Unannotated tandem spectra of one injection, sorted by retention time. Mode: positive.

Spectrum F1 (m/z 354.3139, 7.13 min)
85.1011 3
95.0871 3
111.1139 2
125.0004 16
184.0737 100
185.0764 8
256.2682 3
264.2697 43
265.2748 11
343.2811 2
344.3026 4
348.2405 3

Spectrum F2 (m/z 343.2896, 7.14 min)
79.0441 5
85.1028 10
86.0909 10
102.0557 4
122.1062 7
124.9765 6
125.0014 8
135.1233 8
184.0747 100
243.0806 4
250.2647 3
256.2672 16
264.2702 55
265.2742 8
266.2775 3
275.1590 4
300.1171 5

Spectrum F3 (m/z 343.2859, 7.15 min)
85.1002 3
93.0393 5
95.0900 4
104.1087 3
105.0348 3
124.9999 10
163.0765 8
178.9692 5
184.0731 100
185.0816 9
241.2385 3
256.2491 6
264.0006 3
264.2722 35
264.9978 3
265.2714 10
294.2126 2
343.2808 4

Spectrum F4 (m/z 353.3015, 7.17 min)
82.0658 3
86.0983 5
121.1013 2
125.0018 5
184.0736 100
185.0778 7
208.2094 2
239.2347 3
264.2694 42
265.2733 10
331.2994 3
343.2866 8

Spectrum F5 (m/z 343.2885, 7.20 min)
104.1053 3
105.0346 3
107.0815 3
124.9995 12
163.0610 3
184.0333 4
184.0734 100
185.0742 8
221.2352 5
239.2361 3
250.2561 3
256.2639 5
257.2669 3
262.9356 4
264.1651 4
264.2000 4
264.2676 60
265.2304 7
265.2679 7
284.1396 3
319.2142 4
341.1248 2
341.2337 2

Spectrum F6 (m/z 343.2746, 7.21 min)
81.0711 3
82.0703 4
86.0964 8
95.0849 4
98.9881 4
119.1598 3
125.0004 6
163.1161 2
183.0745 3
183.9392 2
184.0737 100
185.0792 5
194.1916 2
213.1408 2
239.2431 3
240.2322 3
247.2200 3
247.2431 2
247.9083 3
256.2686 5
257.2582 5
264.1826 6
264.2236 5
264.2702 88
265.2699 19
315.2489 3
320.9435 3
341.2834 3

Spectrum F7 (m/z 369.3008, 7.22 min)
85.0935 52
86.0609 45
103.0851 43
154.9386 71
162.9487 40
170.0071 47
180.9601 40
184.0734 47
190.9573 43
198.0158 36
211.0902 34
216.9801 100
237.1120 48
247.9134 40
249.1517 52
258.0397 60
261.0454 36
267.0232 31
277.2778 36
325.3287 40
356.1275 34
360.0739 43
362.2555 76
362.7592 66
367.1389 79
367.2646 36

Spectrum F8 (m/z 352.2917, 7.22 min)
86.0976 7
125.0003 12
184.0735 100
185.0769 6
186.0745 2
239.2377 3
256.2629 2
257.2698 3
264.2684 46
265.2700 9
322.2591 2
343.2822 5
343.7799 2

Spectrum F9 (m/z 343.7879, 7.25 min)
82.0691 4
98.9835 4
124.9997 16
140.0685 4
150.9776 3
163.0712 6
184.0372 3
184.0742 100
185.0771 9
186.0813 3
205.1944 5
208.1996 3
223.9015 2
236.2377 3
239.2372 7
262.2464 2
264.2112 3
264.2690 74
265.2690 7
266.2796 3
267.2860 3
296.0187 2

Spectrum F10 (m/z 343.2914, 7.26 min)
81.0706 4
82.0656 8
83.0855 4
86.0981 5
97.1000 3
99.0490 3
109.1000 3
110.1072 4
125.0039 8
133.1030 3
163.0767 7
166.0236 3
166.0685 5
184.0471 2
184.0735 100
186.0722 2
225.1096 2
240.2275 3
256.2589 6
257.2659 4
264.2710 61
265.2685 13
266.2846 2

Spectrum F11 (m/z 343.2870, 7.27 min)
79.0542 2
82.0640 2
83.0870 3
85.1007 3
86.0966 7
95.0880 3
105.0431 3
125.0013 12
163.0769 4
166.0659 3
175.1190 2
184.0733 100
185.0827 7
208.2097 2
211.9473 3
236.2362 2
250.2599 2
256.2597 4
257.2684 5
264.1360 2
264.2684 52
264.8198 2
265.2750 8
322.7652 3
341.2079 4
341.2600 4
343.2889 6

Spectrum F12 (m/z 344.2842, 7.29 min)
83.0702 4
85.1021 3
109.1003 3
120.0970 4
125.0011 3
139.0836 3
164.0795 4
179.1776 5
184.0734 100
185.0794 13
186.0790 7
200.2086 3
239.2368 4
241.1996 3
256.2685 5
264.2666 59
265.2736 26
308.2480 4
344.2834 3

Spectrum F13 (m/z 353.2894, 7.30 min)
85.1018 4
95.0846 4
124.9988 4
184.0738 100
185.0755 12
239.2343 2
256.2647 3
264.2687 54
265.2708 15
343.2924 4
343.7904 3

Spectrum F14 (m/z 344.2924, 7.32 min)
81.0724 2
85.0649 2
85.1023 2
86.0934 3
96.0893 3
99.1175 5
125.0031 6
151.1443 2
163.0754 5
165.0806 2
169.1990 3
171.1756 2
184.0729 100
185.0807 8
186.0773 3
239.2326 3
256.2624 3
264.2263 7
264.2703 57
265.2443 2
265.2737 9
266.2725 2
299.8886 2
307.2213 2
308.2424 3
308.2742 3
327.3008 2
342.1886 3

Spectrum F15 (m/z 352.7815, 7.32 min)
86.0976 7
125.0003 6
184.0740 100
185.0779 6
224.1715 2
256.2641 3
264.2684 64
265.2713 13
343.2851 7
343.7847 3

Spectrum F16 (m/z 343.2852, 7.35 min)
76.9813 2
80.0588 2
95.0870 3
99.1199 3
124.9955 4
140.0672 2
149.0435 3
162.1054 3
163.0706 5
165.0448 2
184.0142 4
184.0729 100
185.0789 11
216.1550 2
224.1681 3
239.1110 3
240.2382 3
250.0436 3
256.2495 3
264.2693 87
265.2292 3
265.2718 17
298.1841 2
315.2511 3
316.2619 3
341.2224 2
341.3190 3
343.2895 6

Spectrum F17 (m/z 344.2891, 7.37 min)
82.0639 3
86.0980 9
124.9991 5
137.1363 2
141.1624 3
149.1350 2
163.0730 3
170.0303 2
180.1786 3
184.0734 100
224.1373 3
224.1805 3
225.1002 3
239.2313 2
248.2064 3
256.2249 2
256.2591 7
264.2376 7
264.2682 58
265.2695 11
285.0984 4
310.2122 2

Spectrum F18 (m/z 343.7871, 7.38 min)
82.0651 3
86.0889 4
89.0589 4
106.0377 5
124.9990 9
137.1335 3
139.1512 3
159.1165 4
163.0705 13
184.0729 100
185.0764 7
239.2396 4
250.2539 3
257.2701 3
264.2668 49
265.2707 16
266.2794 5

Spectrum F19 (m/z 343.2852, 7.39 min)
81.0610 2
85.1030 2
86.0958 10
88.0770 3
95.0883 4
104.1007 3
105.0347 6
111.1236 3
125.0009 8
126.0045 3
153.1256 3
184.0744 100
185.0748 8
204.1436 4
239.2350 4
249.2575 2
256.2722 4
264.2681 69
265.2667 5
272.0264 2
276.9495 3
282.1765 3
283.9634 3
293.9700 3
322.2689 3
341.1506 2
341.2424 3
343.2898 5

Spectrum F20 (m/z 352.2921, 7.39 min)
83.0869 3
86.0980 6
125.0008 8
134.0543 2
184.0744 100
185.0776 11
264.2261 2
264.2693 63
265.2760 9
343.2847 7
343.7890 3
344.8026 3

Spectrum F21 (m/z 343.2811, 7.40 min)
83.0902 4
86.0970 2
110.0953 3
163.0681 4
184.0741 100
185.0752 5
239.2382 5
256.2529 4
264.2694 54
264.3110 2
265.2288 2
265.2724 16
266.2603 2

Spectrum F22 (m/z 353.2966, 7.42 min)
82.0653 3
83.0859 3
85.1017 3
86.0951 2
125.0007 5
184.0734 100
185.0762 8
239.2413 3
256.2661 7
264.2691 54
265.2434 2
265.2719 14
343.2958 5
343.7826 4
344.2945 3

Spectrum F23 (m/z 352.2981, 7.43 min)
86.0978 6
95.0863 3
109.1016 4
125.0010 11
184.0738 100
185.0772 4
239.2389 7
256.2675 7
257.2674 3
264.2688 75
265.2731 11
343.2863 13
343.7844 4
344.2945 2

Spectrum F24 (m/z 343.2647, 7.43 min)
80.0585 5
81.0683 3
86.0985 7
95.0850 4
96.9037 3
99.1159 4
104.1113 4
105.0339 3
124.9673 3
124.9975 3
138.1290 3
163.0741 3
166.0631 3
183.9456 3
184.0403 5
184.0752 100
185.0811 7
203.1060 4
224.1712 4
225.0978 4
239.2358 3
256.2659 6
264.2060 2
264.2685 71
265.2767 23
266.9604 3
296.1064 3

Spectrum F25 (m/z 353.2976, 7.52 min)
85.1017 2
86.0990 4
124.9998 9
184.0733 100
185.0725 2
234.1882 3
256.2635 4
264.2680 55
265.2759 13
331.3087 2
343.2864 8
343.7906 7

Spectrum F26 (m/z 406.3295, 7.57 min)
98.9866 9
106.0660 6
127.1538 7
155.0193 11
159.0087 6
162.9461 9
184.0720 17
212.9586 8
215.9552 10
231.0355 9
231.0658 6
231.9988 8
240.1009 7
264.2706 6
280.1524 7
315.1844 9
323.1889 8
335.1700 8
337.0908 10
337.1753 16
341.1609 6
355.1952 6
357.2069 9
377.2634 12
392.7630 8
399.3286 8
404.2781 14
406.3309 100

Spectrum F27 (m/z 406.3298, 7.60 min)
86.0997 6
143.0009 4
154.9982 4
174.9892 5
184.0702 15
185.0722 4
243.9282 5
263.2741 4
264.2688 4
265.2733 4
267.9897 4
279.0901 6
298.1626 6
308.1424 4
334.1897 5
336.2133 4
337.1694 7
338.0597 4
349.6544 5
352.1823 7
360.3241 13
361.3302 4
362.9819 4
369.2303 4
383.7394 5
392.7577 4
403.7703 5
406.3300 100

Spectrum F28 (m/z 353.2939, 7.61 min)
85.0997 3
86.1011 3
125.0003 4
184.0730 100
185.0757 9
239.2429 5
256.2608 3
264.2699 46
265.2711 15
313.2959 3
331.3043 6
343.2865 8
343.7902 3

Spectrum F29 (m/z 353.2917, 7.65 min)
82.0667 2
86.0973 7
109.1012 3
125.0008 6
184.0732 100
185.0780 6
239.2344 5
256.2639 4
264.2701 51
265.2735 11
343.2825 5

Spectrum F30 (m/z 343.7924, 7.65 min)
82.0672 3
85.1001 5
86.0962 3
93.0724 3
95.0851 3
96.0810 3
109.1031 3
124.9981 7
163.0769 20
166.0630 4
180.9177 3
184.0750 100
186.0765 4
191.1752 3
200.9392 3
213.1317 5
217.0737 3
222.2230 2
239.2342 3
256.2604 3
258.2664 2
264.2686 80
265.2718 20
274.1461 4
302.1835 3
322.2662 7

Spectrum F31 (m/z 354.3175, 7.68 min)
82.0666 3
83.0816 4
86.0955 5
87.1000 2
95.0873 3
108.0872 2
125.0018 10
131.0957 2
137.1286 2
166.0664 5
184.0736 100
185.0757 5
194.1887 3
234.1909 3
239.2366 3
256.2659 7
263.9597 2
264.2679 65
265.2729 5
331.7063 2
343.2849 6
343.7862 4

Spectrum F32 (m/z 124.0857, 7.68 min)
116.9719 5
124.0879 100

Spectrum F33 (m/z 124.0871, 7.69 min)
116.9707 4
124.0863 100

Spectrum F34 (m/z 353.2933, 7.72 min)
81.0712 2
85.1014 2
86.0985 5
97.1008 2
104.1072 4
125.0026 4
184.0283 2
184.0734 100
185.0755 6
239.2331 3
256.2707 2
264.2675 43
265.2708 14
331.2933 2
343.2871 12

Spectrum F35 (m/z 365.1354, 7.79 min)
99.1136 7
100.1217 7
163.1498 9
177.1164 7
184.0765 13
264.2450 9
304.2672 6
306.2149 5
363.1624 7
363.2048 8
365.1362 100

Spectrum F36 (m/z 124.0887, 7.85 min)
83.0628 2
112.9526 2
124.0870 100

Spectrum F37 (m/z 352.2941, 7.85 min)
79.0531 3
80.8717 2
85.1015 2
86.0978 4
95.0914 3
125.0005 4
135.1205 3
184.0738 100
185.0764 14
224.1692 2
256.2603 7
264.2686 73
265.2734 9
266.2697 3
331.2936 3
332.3032 3
343.2907 9

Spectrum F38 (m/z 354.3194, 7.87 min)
81.0588 2
83.0856 3
85.1033 4
86.0985 8
95.0175 2
102.0942 3
104.1077 5
124.9993 12
184.0721 100
185.0755 5
185.1169 2
225.1879 3
232.9437 2
256.2645 5
264.2691 62
265.2706 18
266.2736 6
279.7165 2
314.2754 2
343.2818 5
344.2899 2

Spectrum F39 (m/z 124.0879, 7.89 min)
83.0606 12
88.0368 4
116.9707 3
124.0872 100

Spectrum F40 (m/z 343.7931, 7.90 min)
82.0704 9
87.0943 4
87.1112 4
97.1024 4
99.1337 6
105.0207 3
105.0338 4
138.1158 5
163.0767 17
184.0459 8
184.0734 100
185.0757 10
186.0818 6
240.2292 4
247.2378 3
255.2415 6
264.2695 72
265.2707 20
265.7384 5
266.2906 3
291.0223 3
342.2608 12

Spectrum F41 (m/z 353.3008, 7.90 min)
83.0871 4
86.0969 4
95.0897 2
125.0008 3
184.0735 100
185.0756 7
236.2377 3
239.2378 4
256.2612 3
264.2695 67
265.2716 13
315.2610 3
315.7244 2
331.3027 4
332.3124 2
343.2910 6
343.7876 4
344.2983 2
351.2275 2

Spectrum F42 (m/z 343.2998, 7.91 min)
81.0726 4
93.0704 5
97.1003 5
104.1084 5
113.0402 4
123.1227 6
124.9971 3
139.1508 4
144.9765 5
163.0736 4
178.0969 5
184.0748 100
185.0723 12
193.1518 5
221.2238 4
227.2203 5
236.2268 5
239.1890 3
239.2390 6
241.2386 6
256.2696 7
264.2692 76
265.2721 16
327.1936 3
341.2330 5

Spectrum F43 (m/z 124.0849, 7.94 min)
83.0621 6
102.9620 2
124.0869 100

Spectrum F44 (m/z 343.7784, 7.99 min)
86.0990 5
97.1023 5
104.1071 4
121.0812 6
123.1149 10
124.9881 4
125.0070 5
163.0762 4
165.0891 7
184.0730 100
184.7910 6
185.0843 4
241.2369 4
256.2694 14
264.2152 5
264.2693 46
265.2681 11
265.2946 4
284.2837 4
342.1466 5
342.2559 4

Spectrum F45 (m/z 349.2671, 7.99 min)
79.0554 8
83.0870 10
85.1036 11
86.0864 11
102.0928 6
125.0017 10
126.0049 5
159.1136 6
180.1698 7
184.0437 6
184.0716 100
185.0757 6
198.1576 6
247.2179 6
263.1498 6
264.2661 91
282.1285 7
322.1573 6
343.2793 16
347.2970 7
349.2684 6

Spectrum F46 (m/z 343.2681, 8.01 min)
77.0077 3
86.0963 4
90.9782 4
94.9665 4
123.0442 7
124.9846 4
125.0028 4
126.1281 5
163.0555 5
163.0788 5
183.0591 5
184.0746 100
185.0775 10
187.0947 3
256.1586 7
256.2575 3
263.2697 4
264.2058 4
264.2682 49
265.2303 4
265.2709 19
284.9416 3
299.2675 6
300.7936 3
301.0773 4
341.1993 6
341.2657 4

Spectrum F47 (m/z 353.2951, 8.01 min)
95.0853 3
125.0013 5
134.1147 2
184.0740 100
185.0772 11
186.0734 3
208.1934 2
221.2196 2
224.1748 2
234.1916 2
256.2630 5
264.2687 83
265.2732 17
313.2917 3
331.2990 2
331.3246 2
343.2040 2
343.2886 16
343.7903 6

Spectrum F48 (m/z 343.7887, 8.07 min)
93.0670 8
95.0846 6
111.1190 5
125.0023 8
164.1544 6
184.0744 100
184.2107 8
184.8429 6
211.0972 10
238.0461 5
245.9342 9
256.2651 4
264.2081 6
264.2314 6
264.2688 53
265.2724 22
266.2652 6
327.2582 4

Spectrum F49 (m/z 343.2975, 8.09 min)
82.0670 4
85.0659 3
86.0843 4
86.0967 5
95.0856 3
104.1117 4
109.0990 2
125.0014 5
163.0783 3
184.0724 100
185.0794 12
194.0256 3
208.2062 3
256.2679 5
264.2701 62
265.2730 11
267.0499 3
310.2047 3
334.9653 4
341.2522 3

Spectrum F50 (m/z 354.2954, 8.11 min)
77.0054 2
81.0676 3
83.0875 3
85.1071 3
86.0987 6
97.1013 3
99.1176 2
124.9992 14
148.0839 3
166.0626 2
184.0728 100
185.0239 2
185.0721 12
225.1013 3
239.2393 9
256.2529 5
264.0944 2
264.2690 61
265.2737 10
266.2739 9
295.2944 2
308.2531 3
313.2867 4
331.2662 2
331.3026 7
343.2894 4
343.7873 3
344.2927 5

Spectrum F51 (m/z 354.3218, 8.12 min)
86.0973 6
95.0558 3
96.0796 2
103.0572 3
104.1085 3
121.0676 2
123.1186 4
125.0022 12
183.1380 2
184.0733 100
185.0726 6
218.8665 3
256.2584 4
264.1712 3
264.2682 55
265.2719 19
308.7495 2
315.2749 2
331.3040 8
343.2857 4
343.7910 2
354.3246 9

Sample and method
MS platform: impact
Study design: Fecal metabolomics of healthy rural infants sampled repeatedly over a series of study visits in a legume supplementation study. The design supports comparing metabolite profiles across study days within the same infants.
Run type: blank
Method: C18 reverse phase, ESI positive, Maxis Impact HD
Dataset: Malawi Legume Study
Tags: Stool, metabolomics
Accession: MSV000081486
